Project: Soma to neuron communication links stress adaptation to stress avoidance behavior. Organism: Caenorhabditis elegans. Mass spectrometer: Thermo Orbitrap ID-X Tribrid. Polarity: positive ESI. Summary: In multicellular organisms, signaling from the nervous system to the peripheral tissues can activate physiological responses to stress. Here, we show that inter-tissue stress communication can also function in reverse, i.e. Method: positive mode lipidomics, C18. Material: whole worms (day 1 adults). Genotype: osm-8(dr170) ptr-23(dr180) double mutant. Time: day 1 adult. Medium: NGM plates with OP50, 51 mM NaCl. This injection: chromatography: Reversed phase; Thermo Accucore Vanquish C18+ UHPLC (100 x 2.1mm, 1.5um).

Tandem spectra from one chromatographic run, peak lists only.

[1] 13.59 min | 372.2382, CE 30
60.8589:25 60.9717:29 72.2702:26 88.1119:100 93.6020:27 100.0231:29 129.7321:24 187.7295:27

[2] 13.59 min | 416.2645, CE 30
88.1122:100 93.8759:29 117.0360:26 119.0858:31 339.2528:33

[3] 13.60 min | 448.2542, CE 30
75.5508:26 88.1119:100 102.1276:31 433.8165:30

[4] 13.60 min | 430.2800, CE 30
60.8953:27 88.1121:100 143.2915:30 270.4546:30 378.7663:31

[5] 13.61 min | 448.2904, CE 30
61.4224:26 88.1120:100 90.4024:29 143.5805:24 337.2679:25

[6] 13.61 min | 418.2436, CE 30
59.0602:49 88.1119:100 141.1568:46 145.1297:44 319.0871:52

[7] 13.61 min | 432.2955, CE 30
71.9622:31 78.0267:32 88.1121:100 338.0995:32

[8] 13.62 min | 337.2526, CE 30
57.0699:100 91.9897:79 107.8561:69 115.0757:71

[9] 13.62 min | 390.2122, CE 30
71.0852:10 88.1118:14 145.8295:8 149.0230:100

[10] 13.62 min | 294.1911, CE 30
69.6626:90 69.7558:76 69.8401:86 74.4121:90 79.0160:100 102.7321:75 107.1631:82 123.6444:81 128.7812:96 139.4342:85 205.1004:92 211.4900:87 218.8525:94

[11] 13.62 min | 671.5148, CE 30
75.6586:81 144.3788:82 154.2728:86 304.9891:100

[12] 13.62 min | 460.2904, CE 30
59.0719:43 72.0896:40 88.1121:100 119.0854:50 159.0657:99 268.8015:44 334.7968:39

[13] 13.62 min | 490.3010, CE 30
88.1120:100 99.0439:58 123.0811:54 201.2292:47 249.1076:46 326.9109:46 372.6647:50

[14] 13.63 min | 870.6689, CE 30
146.9819:14 184.0731:100 687.5340:24 688.5433:5 811.5255:8 812.6184:6

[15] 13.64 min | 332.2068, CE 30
61.3684:84 71.1420:75 73.8465:82 75.4818:68 97.2799:74 133.8790:72 154.1654:68 169.0863:100

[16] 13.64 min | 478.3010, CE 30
58.9663:14 65.0982:16 88.1121:100 214.1089:13 251.9300:17 262.8418:16

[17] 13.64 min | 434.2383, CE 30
63.7604:83 64.6522:100 65.6647:92 80.9762:86 149.7994:89

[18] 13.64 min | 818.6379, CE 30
103.5468:5 163.9453:5 184.0729:100 305.4242:5 327.4632:5 670.7489:5

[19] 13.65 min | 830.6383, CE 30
102.0544:9 146.9823:11 150.1895:7 157.8198:7 170.0577:20 184.0736:15 193.0566:6 265.2527:8 284.3410:7 503.2742:6 603.5332:100 604.5374:12

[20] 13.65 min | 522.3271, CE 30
88.1124:100 119.0864:98 134.1616:80 228.1535:87

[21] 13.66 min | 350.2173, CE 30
58.3693:97 72.4964:98 82.0174:90 151.7066:100 154.3123:91 201.2170:82

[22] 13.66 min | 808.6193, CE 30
86.0962:24 95.0856:4 146.9816:100 184.0731:88 603.5337:30 625.5165:67 626.5217:5 749.5084:41

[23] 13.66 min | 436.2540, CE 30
149.0230:100 167.0337:22 218.0191:16 386.7386:15

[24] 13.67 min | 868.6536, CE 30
139.9696:33 184.0737:100 405.5869:35 593.0764:37

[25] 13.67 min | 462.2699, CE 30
68.9426:59 88.1120:100 102.1288:60 157.0874:76 157.9303:63 209.9758:64 421.3197:68 433.5301:81

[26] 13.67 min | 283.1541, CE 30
98.0720:99 100.1038:88 108.9165:92 129.0913:95 129.9977:94 138.1261:100

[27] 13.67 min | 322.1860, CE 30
50.0271:100 52.1171:80 52.2992:91 53.4505:93 59.3350:85 60.3968:92 90.7831:77

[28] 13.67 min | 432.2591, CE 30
52.4219:24 65.0415:23 88.1120:100 94.4313:23 97.3937:27 211.8139:25

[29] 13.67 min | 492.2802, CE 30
59.0606:58 72.9508:52 102.1277:100 120.1265:44 142.8715:48 176.0099:45 262.7892:45 266.0533:65

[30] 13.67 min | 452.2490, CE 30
58.0654:81 89.0593:68 104.9933:93 133.0857:100 239.1498:81 415.9300:84
